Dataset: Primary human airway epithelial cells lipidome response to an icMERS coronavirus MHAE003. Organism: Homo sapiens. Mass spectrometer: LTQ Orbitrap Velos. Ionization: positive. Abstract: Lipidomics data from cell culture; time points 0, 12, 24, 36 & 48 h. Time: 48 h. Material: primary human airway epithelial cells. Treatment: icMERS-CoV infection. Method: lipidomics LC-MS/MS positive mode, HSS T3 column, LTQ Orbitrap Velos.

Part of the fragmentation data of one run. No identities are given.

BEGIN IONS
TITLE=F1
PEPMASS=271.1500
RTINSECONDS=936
165.179 999
209.232 559
177.194 383
133.136 277
89.099 263
253.309 164
183.164 137
227.249 89
215.265 60
254.269 30
229.159 30
147.078 25
END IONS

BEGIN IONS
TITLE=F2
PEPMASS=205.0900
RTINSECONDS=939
149.187 999
135.178 936
109.041 192
159.203 185
164.168 92
133.074 86
135.956 51
169.204 48
END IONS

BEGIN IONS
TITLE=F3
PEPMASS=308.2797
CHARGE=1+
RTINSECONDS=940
291.334 999
251.292 175
236.161 150
206.265 93
271.885 89
220.069 70
175.092 60
140.112 53
164.143 52
263.332 47
276.270 45
224.249 44
195.244 42
218.078 42
205.063 40
163.151 39
209.200 38
267.214 36
208.261 34
247.266 33
151.179 30
176.159 30
END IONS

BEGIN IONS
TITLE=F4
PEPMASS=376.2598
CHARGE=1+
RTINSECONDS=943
358.429 999
359.353 208
302.378 113
293.347 112
274.142 61
252.113 36
204.956 31
233.294 28
246.285 23
294.270 22
163.146 21
END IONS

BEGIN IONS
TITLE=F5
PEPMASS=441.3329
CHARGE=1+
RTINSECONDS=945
423.442 999
385.421 444
381.419 321
424.466 258
405.356 132
383.378 115
409.468 83
283.317 82
313.689 57
335.030 57
251.304 55
369.345 52
343.408 50
339.370 47
413.452 47
319.365 46
301.231 44
229.217 43
327.333 40
384.270 40
239.294 39
329.409 38
END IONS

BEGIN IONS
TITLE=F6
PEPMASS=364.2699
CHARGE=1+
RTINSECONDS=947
319.328 999
263.206 115
347.386 39
320.371 27
317.709 23
264.045 22
308.325 22
END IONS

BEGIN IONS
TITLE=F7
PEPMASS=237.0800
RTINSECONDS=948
195.036 999
116.968 512
237.083 114
166.094 79
134.979 67
152.079 53
218.162 41
165.091 38
151.076 29
180.110 26
152.989 22
END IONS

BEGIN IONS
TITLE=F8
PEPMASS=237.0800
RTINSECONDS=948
195.129 999
219.252 253
218.276 79
179.230 67
196.053 30
153.190 28
135.129 27
152.169 25
165.193 23
END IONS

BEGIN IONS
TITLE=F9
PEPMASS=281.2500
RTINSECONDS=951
225.258 999
197.189 442
151.186 400
179.229 380
264.330 380
137.180 317
155.117 301
205.232 293
211.267 269
183.222 260
193.249 249
153.113 219
135.174 190
153.872 130
171.122 119
121.125 119
209.257 114
83.119 106
END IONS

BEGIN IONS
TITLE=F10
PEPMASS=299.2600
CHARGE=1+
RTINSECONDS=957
282.338 999
229.230 158
225.280 145
199.180 136
149.163 78
191.232 68
272.039 64
139.186 55
165.169 54
185.173 42
170.120 40
267.271 34
157.156 31
261.213 31
213.178 29
134.931 29
189.143 28
123.998 28
283.206 27
226.034 27
END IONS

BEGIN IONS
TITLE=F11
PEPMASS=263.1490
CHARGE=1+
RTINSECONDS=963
207.196 999
205.254 308
179.226 267
123.152 250
149.195 216
175.219 194
217.253 194
203.259 194
137.178 175
165.208 168
244.305 166
151.193 160
121.119 111
133.152 81
125.093 63
153.182 52
231.292 37
207.957 37
195.190 28
END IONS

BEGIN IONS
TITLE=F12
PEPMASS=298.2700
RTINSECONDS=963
282.164 999
225.222 388
200.221 321
185.226 284
139.142 280
154.129 267
257.285 254
135.114 146
165.189 145
238.196 144
255.261 133
151.168 122
125.112 118
214.224 116
198.240 110
193.113 96
END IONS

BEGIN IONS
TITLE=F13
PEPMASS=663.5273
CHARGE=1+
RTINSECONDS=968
551.589 999
631.717 426
524.548 356
607.619 174
558.720 165
550.593 129
542.689 108
616.741 104
588.680 101
600.721 78
552.197 52
645.600 43
571.687 43
412.428 41
655.080 41
486.702 32
543.679 30
519.705 23
525.165 20
END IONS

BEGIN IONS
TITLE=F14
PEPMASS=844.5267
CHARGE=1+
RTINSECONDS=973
227.239 999
827.653 500
227.848 104
487.431 86
531.505 48
359.323 39
235.182 25
575.587 25
745.370 25
287.304 22
279.242 21
779.681 20
END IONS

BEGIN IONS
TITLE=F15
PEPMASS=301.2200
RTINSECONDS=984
283.339 999
140.159 339
245.271 230
217.213 228
203.210 187
149.106 174
179.132 169
125.145 166
243.292 152
227.206 150
135.144 130
231.266 122
175.184 110
273.282 104
189.226 95
161.192 89
163.208 77
263.745 72
153.196 66
284.248 58
229.278 46
123.154 44
END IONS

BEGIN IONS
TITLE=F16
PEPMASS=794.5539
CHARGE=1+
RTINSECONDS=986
647.428 999
563.370 832
665.438 188
581.381 103
629.418 65
479.312 25
591.366 24
END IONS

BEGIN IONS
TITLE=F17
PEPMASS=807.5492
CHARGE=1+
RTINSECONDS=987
647.428 999
563.369 302
665.438 260
731.485 153
749.495 129
581.381 50
591.364 36
629.417 35
807.551 28
675.422 27
END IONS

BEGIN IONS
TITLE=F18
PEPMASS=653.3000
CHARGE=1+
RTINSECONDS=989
597.424 999
541.339 201
579.429 95
635.507 50
598.437 38
END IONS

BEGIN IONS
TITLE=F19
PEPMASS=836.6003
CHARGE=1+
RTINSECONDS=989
563.370 999
647.428 621
581.381 169
665.439 103
507.308 92
591.363 91
479.312 78
497.324 51
489.296 42
462.286 41
545.360 36
731.482 28
629.419 28
573.355 23
END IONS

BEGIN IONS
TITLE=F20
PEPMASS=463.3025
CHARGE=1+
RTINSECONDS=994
405.363 999
445.481 565
446.292 378
370.885 237
444.472 234
454.796 83
406.387 75
427.508 70
417.447 67
403.357 49
407.495 40
362.392 35
447.265 34
426.408 32
404.318 31
278.244 27
399.489 24
343.310 23
305.330 23
357.086 23
428.462 22
418.515 22
END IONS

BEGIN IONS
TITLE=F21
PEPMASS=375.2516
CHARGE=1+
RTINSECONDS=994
375.252 999
291.194 992
274.168 95
255.232 89
318.181 83
259.144 53
256.235 39
332.233 26
207.137 24
END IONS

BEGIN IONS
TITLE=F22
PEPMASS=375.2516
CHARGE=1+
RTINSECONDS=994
291.297 999
274.282 761
259.218 311
318.312 209
317.342 166
357.393 120
292.186 96
331.345 70
217.176 47
301.269 35
232.231 30
319.347 29
253.189 27
259.839 23
358.345 23
347.255 20
END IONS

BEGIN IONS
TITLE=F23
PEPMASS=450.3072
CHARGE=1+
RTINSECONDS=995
405.435 999
432.524 189
433.468 141
394.301 27
406.722 25
414.668 22
END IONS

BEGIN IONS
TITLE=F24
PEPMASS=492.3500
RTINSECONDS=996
363.383 999
405.349 901
474.456 380
364.371 374
379.373 194
380.364 125
483.702 89
436.341 77
473.525 77
418.398 64
393.438 59
435.330 47
433.470 43
447.415 42
446.476 40
475.442 27
434.426 26
365.233 23
281.305 23
406.307 22
END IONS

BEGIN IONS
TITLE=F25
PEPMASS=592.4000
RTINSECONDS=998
103.039 999
104.042 189
278.219 118
279.223 117
277.216 114
105.043 103
165.091 82
121.065 77
233.190 74
147.064 56
235.117 56
234.193 53
210.120 52
166.094 46
209.118 39
463.247 39
236.122 30
235.195 30
122.068 30
575.363 28
147.081 26
458.134 25
END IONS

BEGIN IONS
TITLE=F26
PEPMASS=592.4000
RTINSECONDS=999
575.552 999
462.402 839
574.584 763
463.405 741
235.220 292
278.342 283
322.398 279
461.396 273
279.294 261
277.329 250
236.190 188
479.554 183
321.302 152
323.340 148
480.528 128
237.207 109
280.254 105
209.203 99
573.776 98
165.075 97
210.189 91
191.123 77
END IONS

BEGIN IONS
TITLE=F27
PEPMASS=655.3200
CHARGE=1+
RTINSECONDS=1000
543.191 999
313.120 690
369.183 591
599.253 420
181.026 364
487.128 255
283.110 222
227.047 126
175.016 103
655.313 74
257.058 72
542.179 67
598.241 62
231.078 60
165.091 55
331.131 52
239.047 35
147.117 29
166.094 23
541.175 23
393.086 20
END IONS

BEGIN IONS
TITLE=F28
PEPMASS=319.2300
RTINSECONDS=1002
197.211 999
217.254 510
191.197 207
197.820 178
149.103 174
302.356 153
263.305 148
231.289 110
137.176 99
177.182 85
165.188 78
245.297 77
217.987 76
151.148 74
205.230 63
123.162 48
274.088 41
191.975 39
275.345 38
141.162 33
257.141 30
155.172 27
END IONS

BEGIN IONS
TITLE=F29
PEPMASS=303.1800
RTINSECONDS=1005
285.328 999
246.947 982
219.197 480
190.860 372
257.246 279
220.159 208
135.059 180
201.197 118
233.223 91
163.177 87
243.127 87
245.240 82
205.204 70
181.214 67
177.137 63
215.181 63
202.205 60
261.242 50
247.940 47
259.312 44
153.147 43
149.190 43
END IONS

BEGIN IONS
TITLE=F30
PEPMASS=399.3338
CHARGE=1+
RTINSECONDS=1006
341.387 999
299.276 748
381.421 369
199.153 105
255.255 85
380.467 53
343.376 51
353.339 37
342.275 35
273.123 31
382.444 30
340.404 23
END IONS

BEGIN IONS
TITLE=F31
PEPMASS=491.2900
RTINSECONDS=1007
473.413 999
417.339 257
435.341 215
363.404 105
474.135 58
419.338 34
455.424 25
END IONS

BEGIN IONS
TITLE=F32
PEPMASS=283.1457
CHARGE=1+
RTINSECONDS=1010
227.161 999
123.165 141
266.330 128
109.023 125
137.155 119
227.952 88
241.288 54
213.248 53
111.137 51
123.938 30
END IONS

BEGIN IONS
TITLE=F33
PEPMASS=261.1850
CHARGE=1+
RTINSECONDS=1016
177.167 999
243.266 783
149.126 567
191.213 376
135.104 360
175.215 100
233.288 94
201.180 93
244.259 92
151.094 59
187.227 58
178.075 54
159.154 39
123.115 37
135.850 30
190.209 28
END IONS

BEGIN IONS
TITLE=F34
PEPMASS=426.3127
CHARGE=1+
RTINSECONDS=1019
408.459 999
409.457 817
363.431 250
339.420 202
366.391 193
417.989 130
260.249 104
391.480 81
298.265 60
351.358 47
325.401 45
300.343 42
362.402 41
201.254 40
383.386 39
369.369 38
328.366 36
397.162 36
342.417 36
304.680 36
296.361 35
251.295 31
END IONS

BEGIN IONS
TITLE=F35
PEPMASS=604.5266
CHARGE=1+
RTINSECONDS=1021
604.528 999
492.402 408
140.143 344
465.391 103
380.277 78
353.266 60
277.217 23
141.147 14
233.190 10
241.141 10
491.410 9
END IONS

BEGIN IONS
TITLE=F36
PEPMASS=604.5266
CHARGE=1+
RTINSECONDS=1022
380.469 999
587.625 568
493.213 567
491.792 440
586.609 175
511.500 147
241.242 70
490.719 66
569.710 51
546.585 45
559.624 42
466.462 41
463.752 40
381.395 37
541.533 36
588.657 30
545.573 29
544.578 28
449.523 27
519.569 25
494.436 24
475.532 24
END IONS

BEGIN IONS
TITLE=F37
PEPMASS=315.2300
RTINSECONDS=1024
297.311 999
259.183 382
245.222 291
149.106 150
298.335 138
257.318 128
287.303 122
241.294 106
193.224 99
189.198 88
269.329 87
243.305 84
217.269 83
229.276 64
151.175 61
175.197 60
283.332 53
191.216 47
244.282 44
250.732 35
135.129 33
233.239 32
END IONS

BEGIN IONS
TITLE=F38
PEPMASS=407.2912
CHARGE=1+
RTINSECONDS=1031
389.398 999
185.186 266
349.404 164
169.052 151
186.161 145
351.282 86
371.425 77
388.457 58
285.235 52
305.361 43
347.421 39
299.262 28
335.267 26
379.463 24
304.271 23
365.407 23
362.393 23
167.170 22
251.243 22
333.392 22
END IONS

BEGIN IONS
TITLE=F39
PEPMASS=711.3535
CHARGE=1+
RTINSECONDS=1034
693.623 999
692.721 517
653.646 463
599.751 299
694.618 296
651.589 240
581.649 206
610.581 171
652.640 165
654.552 165
678.904 153
655.481 129
371.342 128
626.614 118
621.580 117
695.701 112
624.716 109
669.561 105
366.379 96
517.772 93
598.803 91
665.897 89
END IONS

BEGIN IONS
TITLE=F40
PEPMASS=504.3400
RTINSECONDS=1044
374.326 999
375.303 519
373.320 439
486.367 377
487.450 270
235.222 65
209.187 60
210.172 56
322.367 54
445.414 39
236.212 38
103.028 28
165.106 25
211.216 21
280.244 21
END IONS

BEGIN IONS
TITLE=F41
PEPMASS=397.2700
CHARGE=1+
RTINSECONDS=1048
379.384 999
275.231 395
341.272 274
337.341 207
271.200 191
231.273 186
323.393 144
149.083 144
378.463 138
361.405 95
219.159 75
380.435 73
351.432 67
281.127 64
339.293 64
259.213 59
309.337 58
265.237 50
338.391 44
247.220 41
355.393 38
175.177 37
END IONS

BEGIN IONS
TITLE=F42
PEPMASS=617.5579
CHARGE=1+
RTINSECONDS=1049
617.559 999
140.143 470
505.433 415
478.423 203
393.309 174
366.298 102
254.172 62
END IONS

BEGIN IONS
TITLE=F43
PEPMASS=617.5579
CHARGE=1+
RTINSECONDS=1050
505.606 999
366.428 75
599.597 30
506.516 26
254.267 22
END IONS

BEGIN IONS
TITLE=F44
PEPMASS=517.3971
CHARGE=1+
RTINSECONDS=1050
431.337 999
517.397 365
363.274 203
388.282 188
487.399 72
140.107 62
461.335 54
444.344 41
277.214 41
390.298 32
98.097 32
362.267 28
364.282 24
445.352 22
443.337 21
END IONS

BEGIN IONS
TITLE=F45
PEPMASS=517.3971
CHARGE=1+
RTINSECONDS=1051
431.494 999
487.556 470
461.507 251
499.557 79
362.394 64
432.166 61
390.475 49
363.408 36
444.494 34
500.498 20
END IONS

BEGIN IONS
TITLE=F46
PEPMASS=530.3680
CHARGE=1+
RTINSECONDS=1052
485.541 999
373.359 270
512.558 209
404.390 141
471.439 136
522.144 136
389.445 130
359.359 96
513.626 73
403.433 66
335.416 54
472.448 50
209.202 48
511.702 47
495.468 39
470.545 37
484.557 37
488.419 34
428.481 31
498.579 30
390.446 27
235.238 25
END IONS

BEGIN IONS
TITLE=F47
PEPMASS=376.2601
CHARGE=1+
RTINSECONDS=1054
358.363 999
359.408 153
330.375 79
149.028 69
331.390 68
334.394 59
316.233 50
150.188 42
332.213 42
328.380 40
319.379 38
292.278 37
255.317 34
153.173 29
314.386 29
123.122 27
341.385 27
301.340 26
333.211 24
183.843 22
344.426 22
305.377 21
END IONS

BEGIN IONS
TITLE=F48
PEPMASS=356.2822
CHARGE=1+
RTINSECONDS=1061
268.308 999
339.376 111
268.982 99
341.387 83
298.311 67
300.328 50
283.334 35
282.343 33
311.313 30
327.370 24
297.369 21
END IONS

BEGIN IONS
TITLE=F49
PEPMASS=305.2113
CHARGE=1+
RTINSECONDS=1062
165.215 999
231.282 819
177.228 798
149.135 732
109.135 640
162.991 491
207.246 425
135.166 344
161.135 322
274.971 286
250.230 279
276.011 264
113.140 234
223.268 205
END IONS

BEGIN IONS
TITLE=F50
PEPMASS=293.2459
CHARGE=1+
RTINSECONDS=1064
275.311 999
221.232 425
209.234 148
177.154 77
223.228 76
251.313 72
181.229 69
265.284 69
191.198 63
165.094 53
124.079 44
163.210 34
193.242 34
249.280 33
234.236 32
189.211 31
196.240 31
215.265 30
111.137 27
139.126 27
220.168 26
173.163 25
END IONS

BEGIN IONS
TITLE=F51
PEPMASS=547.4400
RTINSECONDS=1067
547.444 999
461.383 536
349.258 160
435.319 151
393.321 28
133.086 13
434.374 12
460.377 12
491.381 11
END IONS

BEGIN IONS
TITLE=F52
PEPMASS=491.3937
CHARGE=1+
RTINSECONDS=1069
379.417 999
380.377 758
474.479 31
END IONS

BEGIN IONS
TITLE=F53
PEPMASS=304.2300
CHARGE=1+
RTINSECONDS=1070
304.227 999
286.217 756
191.144 31
246.185 26
END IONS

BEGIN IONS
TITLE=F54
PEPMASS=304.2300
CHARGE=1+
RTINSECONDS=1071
286.324 999
248.283 36
287.205 31
END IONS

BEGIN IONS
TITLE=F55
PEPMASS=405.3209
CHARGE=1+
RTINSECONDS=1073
251.282 999
333.382 317
390.423 272
303.252 153
279.198 88
349.328 88
386.419 86
345.247 73
375.333 67
389.390 66
359.426 58
304.233 55
283.336 41
252.174 40
332.330 39
289.215 38
291.320 36
276.343 33
277.219 33
317.319 32
373.445 29
361.341 28
END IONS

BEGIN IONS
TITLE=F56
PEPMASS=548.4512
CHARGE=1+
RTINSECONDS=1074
548.452 999
436.327 145
394.328 80
437.331 67
393.322 65
281.196 39
282.203 14
395.332 14
420.343 6
476.406 6
307.210 5
END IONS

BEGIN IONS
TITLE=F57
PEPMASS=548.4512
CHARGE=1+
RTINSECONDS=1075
436.478 999
437.421 369
393.444 191
394.457 178
281.262 117
462.537 86
463.542 44
282.296 37
540.618 35
531.593 27
395.425 26
350.370 21
END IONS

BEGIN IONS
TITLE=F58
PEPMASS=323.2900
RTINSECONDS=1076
305.348 999
287.346 274
123.132 165
210.184 146
267.267 105
201.190 103
209.226 89
305.988 80
191.241 76
109.142 63
149.131 61
294.327 56
265.305 53
277.312 45
304.359 36
135.120 35
151.148 34
239.250 32
137.134 29
177.190 29
197.121 28
211.156 25
END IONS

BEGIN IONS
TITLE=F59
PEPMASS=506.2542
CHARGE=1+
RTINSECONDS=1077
489.464 999
488.575 577
419.436 296
393.403 157
446.138 124
487.566 122
421.433 114
450.455 93
461.528 93
478.655 78
474.395 77
449.501 61
490.426 61
422.488 53
460.803 53
350.386 48
447.467 47
405.467 44
470.723 44
471.423 41
497.482 40
462.496 40
END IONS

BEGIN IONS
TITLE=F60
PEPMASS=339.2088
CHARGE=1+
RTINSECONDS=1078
283.146 999
217.122 150
189.128 119
227.083 92
149.060 66
175.112 57
149.096 56
321.186 54
189.091 40
135.081 29
147.081 25
END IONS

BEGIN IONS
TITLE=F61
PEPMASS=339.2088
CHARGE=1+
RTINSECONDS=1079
283.271 999
284.011 181
217.245 44
189.224 23
END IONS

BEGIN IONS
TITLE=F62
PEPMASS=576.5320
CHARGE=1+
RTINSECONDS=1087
576.533 999
464.407 303
140.143 258
437.396 93
352.282 47
325.271 33
END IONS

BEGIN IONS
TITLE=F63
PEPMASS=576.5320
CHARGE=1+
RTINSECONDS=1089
465.473 999
558.514 822
559.578 706
463.670 660
325.405 565
518.629 347
430.370 339
513.576 282
516.494 279
541.607 240
519.583 239
517.599 226
531.513 210
548.722 203
530.535 194
547.707 130
436.885 115
353.382 115
495.328 112
491.517 108
499.542 106
533.438 100
END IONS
